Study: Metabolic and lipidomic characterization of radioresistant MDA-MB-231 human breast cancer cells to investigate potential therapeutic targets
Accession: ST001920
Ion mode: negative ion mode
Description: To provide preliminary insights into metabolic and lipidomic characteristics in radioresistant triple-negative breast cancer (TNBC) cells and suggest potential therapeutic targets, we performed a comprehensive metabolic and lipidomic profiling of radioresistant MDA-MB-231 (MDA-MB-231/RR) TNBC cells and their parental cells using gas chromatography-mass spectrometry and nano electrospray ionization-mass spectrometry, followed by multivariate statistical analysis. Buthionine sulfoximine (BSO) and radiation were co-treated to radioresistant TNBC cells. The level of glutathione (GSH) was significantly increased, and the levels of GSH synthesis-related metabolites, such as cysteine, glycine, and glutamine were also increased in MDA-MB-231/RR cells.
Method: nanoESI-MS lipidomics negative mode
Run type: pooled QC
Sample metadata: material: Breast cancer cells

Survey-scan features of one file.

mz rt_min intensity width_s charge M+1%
1014.5 0.93 3.5e3 9 - -
790.2 0.93 5.6e3 5 - -
509.4 0.93 4.6e3 1 - -
819.4 0.93 3.7e3 4 - -
1014.6 0.93 3.6e3 3 - -
1012.6 0.93 3.3e3 6 - -
732.3 0.93 2.8e3 6 - -
888.7 0.93 4.9e3 2 - -
1040.6 0.93 4.5e3 10 - -
766.5 0.93 3.9e3 3 - -
600.2 0.93 3.9e3 3 - -
883.7 0.93 3.5e3 8 - -
556.2 0.93 3.1e3 9 - -
639.1 0.93 3.0e3 5 - -
758.2 0.93 4.8e3 4 - -
626.2 0.93 3.8e3 6 - -
804.4 0.93 3.6e3 2 - -
810.2 0.93 3.4e3 2 - -
886.6 0.94 6.0e3 7 - -
606.2 0.94 4.5e3 4 - -
775.6 0.94 4.2e3 4 - -
618.2 0.94 4.1e3 5 - -
642.1 0.94 3.5e3 5 - -
862.6 0.94 3.2e3 6 - -
766.5 0.94 3.1e3 5 - -
622.1 0.94 3.1e3 3 - -
1042.8 0.94 2.9e3 4 - -
616.3 0.94 5.5e3 2 - -
597.6 0.94 4.1e3 2 - -
836.7 0.94 3.7e3 4 - -
810.5 0.94 3.5e3 4 - -
746.6 0.94 3.4e3 7 - -
591.4 0.94 3.0e3 1 - -
832.7 0.94 2.8e3 3 - -
509.1 0.94 6.9e3 12 - -
560.0 0.94 4.7e3 7 - -
512.0 0.94 3.1e3 8 - -
615.9 0.94 7.2e3 9 - -
1030.3 0.94 3.3e3 4 - -
576.0 0.95 5.3e3 7 - -
552.2 0.95 4.4e3 11 - -
1065.7 0.95 3.8e3 15 - -
812.5 0.95 3.4e3 5 - -
889.7 0.95 3.1e3 13 - -
837.8 0.95 2.9e3 1 - -
761.6 0.95 5.9e3 2 - -
591.1 0.95 5.2e3 4 - -
550.0 0.95 4.6e3 4 - -
834.5 0.95 4.2e3 7 - -
630.9 0.95 3.6e3 8 - -
819.0 0.95 2.8e3 4 - -
595.0 0.95 6.3e3 5 - -
606.3 0.95 4.1e3 4 - -
568.6 0.95 3.7e3 1 - -
648.4 0.95 3.7e3 8 1 66
579.1 0.95 3.6e3 3 - -
1068.9 0.95 3.6e3 8 - -
804.6 0.95 3.3e3 9 - -
748.6 0.95 6.3e3 8 - -
863.6 0.95 5.8e3 5 - -
539.4 0.95 5.3e3 1 - -
579.2 0.95 3.8e3 8 - -
1039.2 0.95 3.0e3 4 - -
873.7 0.95 2.8e3 1 1 65
567.1 0.95 6.7e3 14 - -
757.9 0.95 4.8e3 5 - -
805.4 0.95 3.3e3 3 - -
775.6 0.95 3.2e3 2 - -
887.6 0.96 7.0e3 5 - -
592.0 0.96 6.4e3 2 - -
640.1 0.96 4.6e3 4 - -
540.1 0.96 4.3e3 4 - -
791.4 0.96 3.4e3 10 - -
831.4 0.96 3.3e3 7 - -
616.2 0.96 6.8e3 1 - -
835.6 0.96 6.0e3 9 - -
789.7 0.96 5.9e3 3 - -
600.1 0.96 3.9e3 4 - -
861.6 0.96 3.5e3 4 - -
597.5 0.96 3.4e3 2 - -
1061.0 0.96 3.3e3 5 - -
638.1 0.96 2.8e3 5 - -
639.8 0.96 3.5e3 3 - -
605.4 0.96 3.4e3 1 - -
512.2 0.96 3.3e3 10 - -
722.5 0.96 3.1e3 11 - -
607.0 0.96 5.8e3 13 - -
578.3 0.96 5.5e3 3 - -
806.8 0.96 4.6e3 9 - -
593.2 0.96 4.4e3 5 - -
862.5 0.96 3.0e3 6 - -
566.8 0.97 6.4e3 7 1 56
808.5 0.97 5.9e3 12 1 70
559.9 0.97 5.9e3 4 - -
836.5 0.97 4.8e3 5 - -
567.6 0.97 3.3e3 1 - -
1061.3 0.97 2.8e3 8 - -
818.4 0.97 6.4e3 6 - -
618.0 0.97 4.4e3 6 - -
1063.0 0.97 3.0e3 7 - -
